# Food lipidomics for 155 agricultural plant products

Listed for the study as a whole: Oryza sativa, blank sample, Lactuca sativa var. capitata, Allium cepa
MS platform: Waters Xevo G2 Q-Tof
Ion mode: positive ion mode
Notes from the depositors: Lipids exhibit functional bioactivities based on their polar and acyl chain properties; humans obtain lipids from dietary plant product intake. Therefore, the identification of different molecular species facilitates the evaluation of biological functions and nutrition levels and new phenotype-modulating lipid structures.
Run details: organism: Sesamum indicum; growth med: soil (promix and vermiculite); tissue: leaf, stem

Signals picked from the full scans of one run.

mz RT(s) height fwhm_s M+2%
444.3743 448 8.4e2 9 -
914.7331 448 5.9e2 5 -
945.7468 448 5.4e2 7 -
128.1086 448 4.4e2 7 -
1040.8879 448 4.4e2 6 -
424.3614 448 3.7e2 7 -
1010.8246 448 3.6e2 5 -
1010.8637 448 2.9e2 8 -
547.5443 449 1.5e3 8 -
170.1289 449 7.8e2 6 -
642.6034 449 5.8e2 7 -
898.5410 449 4.9e2 5 -
785.5869 449 2.9e2 10 -
855.7214 450 1.1e3 7 -
621.6523 450 6.6e2 7 -
915.0429 450 4.8e2 3 -
636.6343 450 4.4e2 6 -
913.7321 450 3.2e2 4 -
177.1649 450 3.1e2 6 -
603.5706 451 1.5e3 6 -
696.6197 451 5.5e2 5 -
866.7224 451 4.6e2 10 -
887.5566 451 4.0e2 5 -
784.6039 451 3.0e2 7 -
696.7153 452 1.0e3 5 -
169.1402 452 6.1e2 3 -
751.4104 452 5.4e2 12 -
916.5652 452 4.7e2 4 -
696.6512 452 4.1e2 9 -
409.3888 452 3.1e2 6 -
903.5753 452 3.1e2 6 -
880.7374 453 1.4e3 4 -
919.7568 453 1.2e3 8 -
902.5384 453 9.6e2 5 -
338.3461 453 4.5e2 3 -
986.8417 453 4.3e2 6 -
915.5740 453 2.9e2 5 -
704.6341 453 1.4e3 6 -
908.5436 453 9.5e2 7 -
491.4880 453 6.8e2 6 -
563.5440 453 6.1e2 6 -
577.5780 453 5.6e2 8 -
922.7606 453 5.5e2 8 -
751.3987 453 5.4e2 5 -
766.6957 453 5.0e2 10 -
655.6758 453 3.4e2 4 -
994.8538 454 9.4e2 5 -
910.5412 454 7.6e2 7 -
576.5853 454 7.5e2 5 -
843.7290 454 6.9e2 4 -
784.5685 454 4.9e2 7 -
782.6589 454 4.1e2 2 -
783.6422 454 3.8e2 6 -
893.0654 454 3.5e2 5 -
604.5757 454 5.1e2 8 -
690.5179 454 3.2e2 7 -
782.6173 455 8.3e2 5 -
910.0607 455 8.3e2 6 -
543.4920 455 5.6e2 7 -
114.0929 455 3.6e2 7 -
559.5503 455 3.5e2 5 -
151.1237 455 3.2e2 13 -
946.7713 455 3.1e2 3 -
1039.8732 455 9.0e2 4 -
982.8093 455 8.6e2 4 -
918.7680 455 7.9e2 3 -
1038.8835 455 6.6e2 9 -
751.8903 455 5.6e2 6 -
579.4127 455 5.2e2 6 -
687.6594 455 5.0e2 3 -
1008.8342 455 4.5e2 9 -
754.6748 455 4.3e2 6 -
747.5941 455 3.3e2 6 -
880.7248 456 1.4e3 5 -
834.7579 456 4.2e2 9 -
754.7028 456 4.0e2 4 -
155.1181 456 3.8e2 7 -
767.7071 456 3.1e2 5 -
880.5622 457 1.5e3 2 -
898.0295 457 7.8e2 5 -
1021.8382 457 6.9e2 5 -
701.6455 457 6.4e2 6 -
756.5472 457 5.6e2 11 -
391.3305 457 3.0e2 10 -
521.5259 457 1.3e3 10 -
758.5720 457 7.6e2 11 -
1221.0611 457 6.1e2 10 -
765.6256 457 5.7e2 3 -
945.7583 457 4.2e2 2 -
926.7569 457 4.1e2 12 -
540.4606 457 4.0e2 6 -
895.5587 457 4.0e2 6 -
684.6378 457 4.0e2 8 -
338.3400 457 3.7e2 10 -
981.8329 458 1.2e3 7 -
445.3799 458 9.1e2 10 -
1179.7836 458 4.9e2 9 95
203.1777 458 4.6e2 7 -
169.1415 458 6.9e2 4 -
188.9595 458 6.4e2 22 -
852.7197 458 6.2e2 9 -
782.5524 458 5.9e2 6 -
111.0948 458 5.4e2 6 -
183.1502 458 5.2e2 8 -
595.4571 458 4.8e2 8 -
551.4200 458 4.7e2 8 -
444.3760 459 1.2e3 8 -
760.6951 459 1.2e3 3 -
595.4832 459 8.3e2 8 -
129.1045 459 6.0e2 6 -
939.7683 459 5.5e2 6 -
1318.9606 459 5.4e2 4 -
539.5623 459 5.1e2 18 -
522.5376 459 4.7e2 6 -
747.6116 459 3.9e2 13 -
916.0647 459 3.8e2 7 -
890.0393 460 4.8e2 6 -
755.7025 460 3.9e2 6 -
690.4869 460 3.3e2 7 -
911.7461 461 1.1e3 11 -
912.7682 461 9.0e2 6 -
984.8067 461 8.8e2 6 -
873.7009 461 8.1e2 7 -
111.0918 461 6.9e2 8 -
177.1661 461 5.9e2 15 -
765.6530 461 3.3e2 9 -
792.7088 461 2.9e2 8 -
1010.8409 462 9.7e2 9 -
938.7681 462 9.2e2 12 -
909.0511 462 9.0e2 9 -
938.8159 462 5.6e2 9 -
726.6736 462 3.2e2 7 -
633.6487 463 1.4e3 6 -
899.7109 463 1.2e3 6 -
965.7915 463 6.1e2 7 -
894.5297 463 3.9e2 14 -
1543.2121 463 3.6e2 8 -
552.4272 463 3.0e2 8 -
915.5475 465 6.4e2 3 -
535.5394 465 4.6e2 7 -
930.8166 466 1.3e3 10 -
552.5712 466 5.2e2 15 -
1221.0451 466 4.5e2 7 -
908.7713 467 1.4e3 11 -
996.8478 467 5.5e2 10 -
714.5061 467 3.1e2 14 -
481.4632 469 1.1e3 7 -
698.6716 469 8.5e2 5 -
994.8538 469 7.3e2 18 -
684.6543 469 4.1e2 11 -
780.6789 470 1.5e3 6 -
844.7407 470 1.4e3 9 -
895.5695 470 1.3e3 12 -
327.3041 470 7.0e2 7 -
698.6339 470 4.5e2 12 -
231.2098 470 3.7e2 9 -
748.6096 470 3.0e2 9 -
690.5014 470 2.9e2 7 -
784.5669 472 8.7e2 15 -
170.1269 472 7.3e2 17 -
706.6600 472 7.0e2 10 -
942.8205 472 5.2e2 6 -
891.0657 472 4.9e2 6 -
1036.8912 474 1.4e3 10 -
909.0364 474 7.0e2 11 -
788.5972 474 6.0e2 12 -
128.1039 474 5.9e2 12 -
1222.0684 474 5.6e2 14 -
745.5990 474 4.8e2 8 -
1024.9069 474 4.6e2 9 -
780.5479 474 4.0e2 12 -
207.1634 474 3.4e2 18 -
784.5965 474 3.0e2 12 -
125.1077 475 6.4e2 18 -
1221.0890 475 3.2e2 12 -
391.2867 476 9.7e2 16 -
926.8069 476 8.6e2 8 -
409.3815 476 7.1e2 13 -
940.7966 477 1.3e3 7 -
1037.8879 477 8.6e2 7 -
906.5597 477 3.9e2 4 -
183.1455 477 3.1e2 9 -
986.8431 478 1.0e3 6 -
880.0523 478 6.6e2 8 -
900.7753 478 4.8e2 6 -
128.1071 478 4.6e2 14 -
953.8059 478 3.7e2 6 -
1002.8611 478 2.9e2 9 -
898.0726 479 1.4e3 6 -
893.5385 479 7.3e2 19 -
910.7967 479 6.0e2 5 -
1221.0310 479 3.0e2 5 -
966.8186 481 1.4e3 3 -
1012.8582 481 1.1e3 4 -
902.7218 481 1.0e3 5 -
1008.8418 481 9.8e2 7 -
925.8202 481 8.4e2 7 -
890.5470 481 8.1e2 7 -
795.7358 481 7.3e2 5 -
949.7852 481 6.2e2 8 -
